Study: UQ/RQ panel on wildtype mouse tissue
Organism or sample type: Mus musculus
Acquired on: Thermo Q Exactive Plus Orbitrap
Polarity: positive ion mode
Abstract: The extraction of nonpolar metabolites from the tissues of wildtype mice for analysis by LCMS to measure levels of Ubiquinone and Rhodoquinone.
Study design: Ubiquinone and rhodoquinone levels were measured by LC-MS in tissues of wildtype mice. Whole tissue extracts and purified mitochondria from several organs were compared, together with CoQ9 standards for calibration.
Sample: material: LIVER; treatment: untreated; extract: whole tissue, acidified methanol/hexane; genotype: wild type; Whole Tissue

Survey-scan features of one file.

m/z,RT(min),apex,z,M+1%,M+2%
677.476,5.79,1.9e4,-,-,-
827.603,5.79,1.8e4,-,-,-
959.704,5.79,1.8e4,-,-,-
788.623,5.79,1.8e4,1,33,-
644.493,5.80,2.4e4,-,-,-
649.440,5.80,1.9e4,-,-,-
669.422,5.81,3.5e4,1,28,-
788.503,5.82,2.1e4,-,-,-
760.484,5.82,1.9e4,-,-,-
656.505,5.83,1.9e4,-,-,-
601.530,5.84,4.1e4,-,-,-
770.572,5.84,3.0e4,-,-,-
923.778,5.85,6.0e4,-,-,-
945.710,5.85,5.0e4,-,-,-
625.392,5.85,3.7e4,-,-,-
906.663,5.85,3.7e4,-,-,-
940.738,5.85,3.0e4,-,-,-
604.616,5.85,3.0e4,-,-,-
648.493,5.85,2.7e4,-,-,-
858.668,5.85,2.2e4,-,-,-
639.409,5.85,2.2e4,-,-,-
619.427,5.85,2.1e4,-,-,-
699.417,5.85,2.1e4,-,-,-
985.685,5.85,2.0e4,-,-,-
994.731,5.85,1.9e4,-,-,-
643.442,5.85,1.9e4,-,-,-
687.444,5.85,1.9e4,-,-,-
631.478,5.86,3.2e4,-,-,-
649.514,5.86,1.8e4,-,-,-
698.429,5.87,3.6e4,1,51,36
648.510,5.87,2.6e4,-,-,-
769.566,5.87,2.5e4,-,-,-
636.668,5.87,2.2e4,-,-,-
672.524,5.87,1.9e4,-,-,-
932.691,5.88,5.2e4,-,-,-
903.756,5.88,4.6e4,1,53,-
948.804,5.88,4.6e4,-,-,-
983.675,5.88,3.0e4,1,71,-
932.206,5.88,2.9e4,1,92,-
658.512,5.88,2.7e4,-,-,-
660.496,5.88,2.0e4,-,-,-
993.720,5.89,3.0e4,1,71,-
955.726,5.89,1.9e4,-,-,-
788.513,5.89,1.8e4,-,-,-
902.739,5.90,3.2e4,-,-,-
645.446,5.91,2.9e4,-,-,-
813.613,5.91,2.5e4,-,-,-
673.502,5.91,1.9e4,1,53,-
799.561,5.91,1.9e4,-,-,-
929.692,5.93,4.7e4,1,58,-
792.567,5.94,1.7e4,-,-,-
849.700,5.95,3.9e4,1,71,-
771.629,5.95,2.2e4,-,-,-
844.742,5.96,3.7e4,1,61,-
903.735,5.96,2.7e4,-,-,-
881.649,5.97,3.8e4,-,-,-
769.556,5.97,2.2e4,-,-,-
949.684,5.97,2.0e4,1,63,-
790.533,5.97,2.0e4,-,-,-
760.473,5.97,1.8e4,-,-,-
839.658,5.98,3.5e4,1,67,-
649.429,5.98,2.2e4,-,-,-
799.563,5.98,2.2e4,-,-,-
899.758,5.98,2.2e4,-,-,-
775.570,5.98,1.9e4,-,-,-
714.500,5.98,1.9e4,-,-,-
757.577,6.00,2.2e4,-,-,-
877.731,6.01,3.3e4,1,45,-
601.517,6.01,2.7e4,-,-,-
813.625,6.01,2.1e4,-,-,-
644.504,6.02,2.3e4,-,-,-
781.153,6.03,5.4e4,1,52,28
853.747,6.04,2.4e4,-,-,-
905.678,6.07,3.6e4,-,-,-
613.609,6.07,3.4e4,-,-,-
940.741,6.07,2.8e4,-,-,-
757.573,6.07,2.4e4,-,-,-
930.703,6.07,2.3e4,-,-,-
793.573,6.07,1.8e4,-,-,-
626.584,6.07,1.8e4,-,-,-
914.726,6.08,3.7e4,-,-,-
929.718,6.09,4.9e4,-,-,-
955.721,6.09,3.2e4,1,64,51
947.732,6.10,2.3e4,-,-,-
752.648,6.11,2.2e4,1,68,-
947.715,6.11,2.0e4,-,-,-
700.447,6.11,1.9e4,-,-,-
857.660,6.12,2.9e4,-,-,-
916.689,6.12,2.8e4,-,-,-
645.456,6.12,2.2e4,-,-,-
955.740,6.14,2.5e4,-,-,-
995.734,6.16,2.0e4,-,-,-
905.655,6.18,4.7e4,-,-,-
889.679,6.18,4.4e4,1,39,-
666.605,6.18,3.8e4,1,42,-
887.694,6.18,3.2e4,-,-,-
925.714,6.18,3.1e4,-,-,-
940.729,6.18,2.3e4,-,-,-
899.753,6.18,2.2e4,-,-,-
635.456,6.18,2.1e4,-,-,-
863.656,6.18,2.0e4,-,-,-
750.521,6.18,1.9e4,-,-,-
839.669,6.18,1.8e4,-,-,-
842.689,6.18,1.8e4,-,-,-
877.732,6.18,1.8e4,-,-,-
879.735,6.19,2.1e4,-,-,-
614.482,6.20,1.8e4,-,-,-
654.605,6.21,3.2e4,-,-,-
799.572,6.21,2.0e4,-,-,-
611.582,6.22,3.9e4,-,-,-
752.511,6.22,2.6e4,-,-,-
792.559,6.22,1.8e4,-,-,-
925.697,6.23,2.5e4,-,-,-
623.506,6.23,2.3e4,1,52,-
626.584,6.23,1.9e4,-,-,-
682.630,6.25,2.1e4,-,-,-
767.529,6.27,1.8e4,-,-,-
604.525,6.28,2.5e4,-,-,-
673.488,6.28,2.4e4,-,-,-
996.748,6.28,1.9e4,-,-,-
801.592,6.28,1.8e4,-,-,-
649.533,6.31,4.1e4,-,-,-
669.426,6.31,2.5e4,-,-,-
985.700,6.31,2.1e4,1,79,97
650.522,6.31,2.0e4,-,-,-
934.219,6.31,1.9e4,1,75,-
871.556,6.31,1.9e4,1,78,-
934.697,6.32,5.3e4,-,-,-
995.733,6.32,3.2e4,-,-,-
698.431,6.32,2.7e4,-,-,-
925.780,6.32,2.2e4,-,-,-
940.744,6.32,2.2e4,-,-,-
737.549,6.32,2.2e4,-,-,-
639.411,6.32,1.8e4,-,-,-
619.435,6.36,1.8e4,-,-,-
931.686,6.37,4.5e4,1,57,-
641.359,6.37,2.1e4,-,-,-
629.482,6.38,2.1e4,1,58,-
601.530,6.39,4.2e4,-,-,-
647.471,6.39,3.6e4,-,-,-
621.436,6.39,2.8e4,-,-,-
906.664,6.39,2.2e4,-,-,-
649.438,6.39,2.2e4,-,-,-
925.716,6.40,4.2e4,-,-,-
899.802,6.41,5.6e4,-,-,-
961.692,6.42,2.4e4,-,-,-
659.530,6.42,1.9e4,-,-,-
841.681,6.43,3.9e4,1,59,-
650.433,6.43,3.5e4,1,66,-
853.734,6.43,3.3e4,-,-,-
659.519,6.43,1.8e4,-,-,-
925.234,6.44,2.0e4,-,-,-
825.698,6.44,1.8e4,1,68,-
654.611,6.45,2.5e4,-,-,-
962.702,6.45,2.0e4,-,-,-
949.694,6.46,2.0e4,-,-,-
614.491,6.47,2.0e4,-,-,-
768.547,6.49,2.1e4,-,-,-
928.721,6.50,1.8e4,-,-,-
942.710,6.50,1.8e4,-,-,-
672.532,6.52,1.9e4,-,-,-
737.548,6.54,2.5e4,-,-,-
788.617,6.55,2.0e4,-,-,-
820.531,6.55,1.8e4,-,-,-
957.732,6.56,2.5e4,-,-,-
799.562,6.56,1.8e4,-,-,-
887.685,6.58,2.9e4,-,-,-
621.438,6.58,2.7e4,-,-,-
950.840,6.58,2.7e4,-,-,-
927.701,6.58,2.7e4,-,-,-
857.661,6.58,2.5e4,-,-,-
926.799,6.58,2.2e4,-,-,-
942.726,6.58,2.1e4,-,-,-
624.599,6.58,2.0e4,-,-,-
601.518,6.58,1.8e4,-,-,-
727.455,6.60,3.0e4,-,-,-
654.604,6.61,2.9e4,-,-,-
670.626,6.61,2.9e4,-,-,-
940.737,6.61,2.7e4,-,-,-
636.590,6.62,3.0e4,-,-,-
813.604,6.62,2.1e4,-,-,-
801.593,6.62,2.0e4,-,-,-
673.489,6.63,2.5e4,-,-,-
664.625,6.64,4.6e4,1,49,-
865.693,6.64,4.2e4,-,-,-
905.680,6.64,3.4e4,-,-,-
956.780,6.64,3.2e4,-,-,-
906.657,6.64,2.8e4,-,-,-
649.452,6.66,2.0e4,-,-,-
955.778,6.67,4.3e4,-,-,-
899.803,6.67,3.7e4,-,-,-
694.636,6.67,3.1e4,-,-,-
600.471,6.67,2.1e4,-,-,-
682.635,6.70,4.1e4,-,-,-
621.441,6.70,2.5e4,-,-,-
622.616,6.70,1.8e4,-,-,-
610.592,6.71,4.2e4,-,-,-
855.685,6.71,2.1e4,1,63,-
835.601,6.72,2.4e4,-,-,-
932.674,6.72,2.3e4,-,-,-
942.704,6.72,2.0e4,-,-,-
773.570,6.72,1.9e4,-,-,-
905.654,6.73,4.2e4,-,-,-
683.640,6.73,2.0e4,1,45,-
908.682,6.74,5.8e4,-,-,-
898.763,6.74,3.9e4,-,-,-
866.689,6.74,3.6e4,-,-,-
644.503,6.74,2.7e4,-,-,-
887.677,6.74,2.5e4,1,42,-
926.702,6.74,1.9e4,-,-,-
614.484,6.74,1.8e4,3,94,-
889.674,6.75,3.4e4,-,-,-
949.695,6.75,2.1e4,-,-,-
905.677,6.76,2.9e4,-,-,-
648.632,6.76,1.8e4,-,-,-
880.633,6.77,5.3e4,-,-,-
781.558,6.77,2.0e4,-,-,-
769.565,6.77,1.8e4,-,-,-
652.631,6.78,2.9e4,1,45,-
649.445,6.78,2.1e4,1,59,-
767.536,6.78,1.8e4,-,-,-
757.580,6.78,1.8e4,-,-,-
881.647,6.79,5.7e4,-,-,-
839.666,6.79,1.8e4,1,77,-
940.733,6.80,2.7e4,-,-,-
672.534,6.80,2.0e4,-,-,-
955.774,6.81,2.8e4,-,-,-
932.700,6.82,1.9e4,-,-,-
733.554,6.82,1.8e4,-,-,-
813.615,6.83,2.0e4,-,-,-
925.697,6.84,3.8e4,-,-,-
965.718,6.84,2.0e4,-,-,-
635.462,6.84,2.0e4,-,-,-
924.753,6.86,4.5e4,-,-,-
941.715,6.86,3.7e4,-,-,-
940.743,6.86,3.7e4,-,-,-
951.686,6.86,2.3e4,-,-,-
799.570,6.86,2.2e4,-,-,-
863.647,6.86,2.2e4,-,-,-
953.724,6.86,2.0e4,-,-,-
677.470,6.88,2.3e4,-,-,-
688.530,6.90,2.0e4,-,-,-
619.437,6.90,1.9e4,-,-,-
834.584,6.90,1.8e4,-,-,-
601.528,6.91,5.4e4,-,-,-
602.522,6.91,2.5e4,-,-,-
652.446,6.92,3.1e4,-,-,-
939.734,6.94,5.9e4,-,-,-
963.708,6.94,2.9e4,1,79,-
882.742,6.94,2.4e4,-,-,-
927.247,6.94,2.3e4,1,86,-
653.458,6.94,2.3e4,-,-,-
727.451,6.94,2.0e4,-,-,-
649.446,6.95,2.8e4,-,-,-
629.478,6.95,2.7e4,-,-,-
673.488,6.95,2.4e4,1,67,-
882.679,6.95,2.4e4,-,-,-
890.680,6.95,2.3e4,-,-,-
853.172,6.96,4.5e4,1,73,72
949.722,6.96,3.2e4,1,49,-
887.692,6.96,3.2e4,-,-,-
645.453,6.96,2.9e4,1,42,-
931.696,6.96,2.8e4,-,-,-
669.421,6.96,2.7e4,-,-,-
671.469,6.96,2.6e4,-,-,-
651.448,6.96,2.5e4,-,-,-
799.578,6.96,2.4e4,-,-,-
929.684,6.96,2.4e4,-,-,-
650.434,6.96,2.3e4,-,-,-
841.698,6.96,2.3e4,-,-,-
928.721,6.96,2.1e4,-,-,-
775.576,6.96,2.1e4,-,-,-
801.598,6.96,2.0e4,-,-,-
914.728,6.97,4.5e4,-,-,-
659.529,6.97,2.0e4,-,-,-
903.669,6.97,1.8e4,-,-,-
727.453,6.99,2.4e4,-,-,-
872.724,6.99,2.3e4,-,-,-
653.465,6.99,2.0e4,-,-,-
948.746,7.00,3.8e4,-,-,-
843.702,7.00,2.9e4,-,-,-
757.573,7.00,2.1e4,-,-,-
639.413,7.00,2.0e4,-,-,-
874.262,7.00,1.9e4,1,72,61
924.765,7.01,2.6e4,-,-,-
723.506,7.01,2.0e4,-,-,-
932.794,7.03,2.5e4,-,-,-
844.695,7.03,2.1e4,-,-,-
914.723,7.05,4.0e4,-,-,-
929.666,7.05,2.3e4,-,-,-
673.499,7.05,2.0e4,-,-,-
953.710,7.05,1.9e4,-,-,-
683.430,7.06,2.1e4,-,-,-
737.546,7.07,2.0e4,-,-,-
957.803,7.07,1.9e4,-,-,-
926.813,7.07,1.7e4,-,-,-
973.761,7.08,3.2e4,1,59,-
905.663,7.10,2.7e4,-,-,-
945.724,7.10,2.1e4,-,-,-
811.593,7.11,2.8e4,-,-,-
916.681,7.16,2.4e4,-,-,-
905.751,7.16,2.2e4,-,-,-
899.725,7.16,2.1e4,-,-,-
882.659,7.17,3.4e4,-,-,-
949.723,7.17,2.4e4,-,-,-
942.706,7.17,1.8e4,-,-,-
835.587,7.17,1.8e4,-,-,-
813.607,7.18,2.3e4,-,-,-
635.458,7.18,2.3e4,-,-,-
839.663,7.18,2.0e4,-,-,-
799.571,7.18,1.9e4,-,-,-
940.738,7.19,2.8e4,-,-,-
835.603,7.19,1.8e4,1,66,96
881.649,7.20,4.8e4,-,-,-
951.696,7.20,2.4e4,-,-,-
931.696,7.20,2.4e4,-,-,-
841.691,7.20,2.3e4,1,68,-
854.575,7.22,2.4e4,-,-,-
640.593,7.22,2.0e4,-,-,-
857.669,7.24,2.4e4,-,-,-
781.549,7.25,2.1e4,-,-,-
863.653,7.26,2.4e4,-,-,-
645.449,7.26,2.3e4,-,-,-
773.573,7.26,2.0e4,-,-,-
626.668,7.27,3.1e4,1,36,-
931.668,7.27,3.1e4,-,-,-
841.703,7.27,2.1e4,-,-,-
781.557,7.29,1.9e4,-,-,-
833.582,7.30,4.0e4,-,-,-
916.691,7.31,2.3e4,-,-,-
673.481,7.31,2.1e4,-,-,-
945.724,7.31,2.0e4,-,-,-
831.564,7.32,1.9e4,-,-,-
737.537,7.35,1.8e4,-,-,-
748.556,7.35,1.8e4,-,-,-
621.438,7.36,2.5e4,-,-,-
929.672,7.36,2.1e4,-,-,-
820.511,7.36,2.0e4,-,-,-
614.490,7.36,1.9e4,-,-,-
737.549,7.36,1.9e4,-,-,-
834.585,7.37,2.3e4,1,81,-
926.695,7.37,2.2e4,-,-,-
925.721,7.38,3.3e4,-,-,-
887.684,7.38,3.0e4,-,-,-
673.489,7.38,2.3e4,-,-,-
944.719,7.39,2.0e4,-,-,-
872.749,7.39,1.8e4,-,-,-
739.506,7.41,1.8e4,-,-,-
835.599,7.42,1.9e4,-,-,-
831.575,7.42,1.8e4,-,-,-
927.706,7.43,2.6e4,-,-,-
857.656,7.43,2.4e4,1,62,-
945.713,7.43,1.9e4,-,-,-
604.527,7.44,3.3e4,-,-,-
941.736,7.44,3.1e4,-,-,-
879.644,7.44,2.6e4,-,-,-
841.693,7.44,2.6e4,-,-,-
799.571,7.44,2.0e4,-,-,-
649.448,7.45,1.9e4,-,-,-
949.765,7.46,4.8e4,-,-,-
653.459,7.46,2.4e4,-,-,-
801.594,7.46,2.1e4,-,-,-
677.475,7.47,2.9e4,-,-,-
902.830,7.48,6.0e4,1,50,23
929.687,7.49,2.0e4,-,-,-
812.616,7.49,1.8e4,-,-,-
950.759,7.50,3.0e4,-,-,-
929.267,7.53,2.5e4,2,80,-
621.442,7.53,2.4e4,-,-,-
757.581,7.53,1.8e4,-,-,-
949.754,7.54,4.6e4,-,-,-
651.451,7.54,4.5e4,-,-,-
966.728,7.54,2.5e4,1,82,-
942.739,7.54,2.4e4,-,-,-
645.453,7.54,2.0e4,-,-,-
951.714,7.54,1.9e4,-,-,-
965.720,7.55,2.1e4,-,-,-
652.449,7.56,5.1e4,1,66,28
669.418,7.56,2.1e4,-,-,-
649.459,7.56,1.9e4,-,-,-
927.700,7.59,2.0e4,-,-,-
673.494,7.60,1.8e4,-,-,-
966.738,7.61,1.8e4,-,-,-
889.689,7.63,4.1e4,-,-,-
879.624,7.63,2.9e4,-,-,-
943.713,7.63,2.7e4,-,-,-
726.454,7.63,2.1e4,-,-,-
901.727,7.63,2.0e4,-,-,-
850.798,7.64,2.7e4,-,-,-
941.714,7.66,3.8e4,-,-,-
916.710,7.66,2.9e4,-,-,-
890.688,7.66,2.2e4,-,-,-
914.712,7.67,2.6e4,-,-,-
781.558,7.67,2.1e4,-,-,-
940.732,7.68,3.4e4,-,-,-
881.661,7.72,3.9e4,1,71,-
906.663,7.72,2.8e4,-,-,-
945.727,7.72,2.5e4,-,-,-
621.444,7.72,2.4e4,-,-,-
631.479,7.72,2.2e4,-,-,-
